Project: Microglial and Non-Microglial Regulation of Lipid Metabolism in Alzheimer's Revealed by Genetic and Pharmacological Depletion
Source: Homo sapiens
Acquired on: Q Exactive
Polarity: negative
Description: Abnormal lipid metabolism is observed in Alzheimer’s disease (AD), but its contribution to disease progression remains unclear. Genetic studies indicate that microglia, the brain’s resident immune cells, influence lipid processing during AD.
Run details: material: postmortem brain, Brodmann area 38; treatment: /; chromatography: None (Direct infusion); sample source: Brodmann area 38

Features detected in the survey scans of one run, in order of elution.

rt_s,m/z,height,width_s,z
166,788.571,1.6e5,15,-
166,798.557,1.1e5,14,-
166,558.278,7.3e4,4,-
166,766.563,4.9e4,6,-
167,794.525,1.3e5,24,-
167,586.309,1.3e5,15,-
167,942.918,1.2e5,3,-
167,861.587,1.1e5,6,-
167,814.588,1.1e5,27,-
167,685.585,7.2e4,4,-
167,678.467,6.6e4,5,-
168,808.924,7.8e4,3,-
168,723.510,6.8e4,6,-
169,762.514,9.9e4,19,-
169,723.450,6.4e4,4,-
169,788.298,5.8e4,4,-
169,700.478,1.5e5,10,-
169,715.500,9.9e4,6,-
169,752.842,9.3e4,7,-
169,901.535,8.5e4,15,-
169,738.953,8.5e4,13,-
170,870.938,1.1e5,8,-
170,729.009,8.8e4,16,-
170,849.633,7.2e4,6,-
170,716.517,1.3e5,7,-
170,773.546,1.3e5,8,-
170,732.475,1.2e5,8,-
170,905.510,1.0e5,8,-
170,723.490,8.4e4,9,-
170,870.467,8.4e4,4,-
170,651.401,8.4e4,13,-
171,576.442,1.7e5,37,-
171,729.557,1.1e5,3,-
171,827.450,1.1e5,20,-
171,607.883,1.0e5,7,-
171,822.594,9.9e4,19,-
171,581.509,7.2e4,4,-
171,756.511,1.5e5,10,-
171,773.988,1.2e5,6,-
171,855.493,1.2e5,2,-
171,622.481,8.8e4,7,-
171,696.599,7.0e4,5,-
172,915.580,1.0e5,16,-
172,974.822,7.3e4,18,-
172,551.185,6.0e4,4,-
173,770.564,1.1e5,15,-
173,942.800,9.6e4,11,-
173,565.433,9.4e4,7,-
173,938.824,9.1e4,14,-
173,723.510,8.1e4,3,-
173,899.556,7.4e4,17,-
173,850.514,1.6e5,7,1
173,565.277,1.3e5,7,-
173,684.535,1.1e5,23,-
173,843.509,1.1e5,15,-
173,629.541,1.0e5,10,-
173,908.529,9.8e4,2,-
173,942.918,9.2e4,7,-
173,724.522,8.6e4,8,-
173,610.446,8.4e4,3,-
173,618.875,7.5e4,10,-
173,765.011,7.3e4,3,-
174,875.921,1.7e5,6,-
174,760.543,1.2e5,13,-
174,775.928,1.2e5,18,1
174,829.572,1.1e5,8,-
174,772.479,9.3e4,3,-
174,558.278,7.6e4,9,-
175,768.539,1.4e5,5,-
175,674.478,9.1e4,5,-
175,580.958,8.4e4,5,-
175,665.546,5.1e4,7,-
176,858.920,7.3e4,7,-
176,896.557,6.2e4,5,-
176,825.925,1.3e5,14,-
176,790.931,7.6e4,4,-
177,844.555,1.3e5,8,-
177,826.510,9.0e4,8,-
177,745.551,8.9e4,13,-
177,769.551,8.5e4,7,-
177,799.528,8.4e4,11,-
177,617.867,7.9e4,4,-
177,871.562,7.1e4,4,-
177,898.645,6.2e4,9,-
177,765.561,1.7e5,5,-
177,841.494,1.7e5,12,-
177,863.603,1.4e5,5,-
177,760.941,1.3e5,15,-
177,909.632,1.2e5,23,-
177,876.928,1.1e5,17,-
177,578.269,8.3e4,6,-
177,817.528,6.0e4,9,-
178,766.509,6.3e4,6,-
178,678.458,1.5e5,11,-
178,822.572,1.0e5,14,-
178,888.661,8.3e4,5,-
178,752.842,8.2e4,7,-
178,754.568,8.2e4,6,-
178,583.452,8.0e4,5,-
178,694.950,6.8e4,3,-
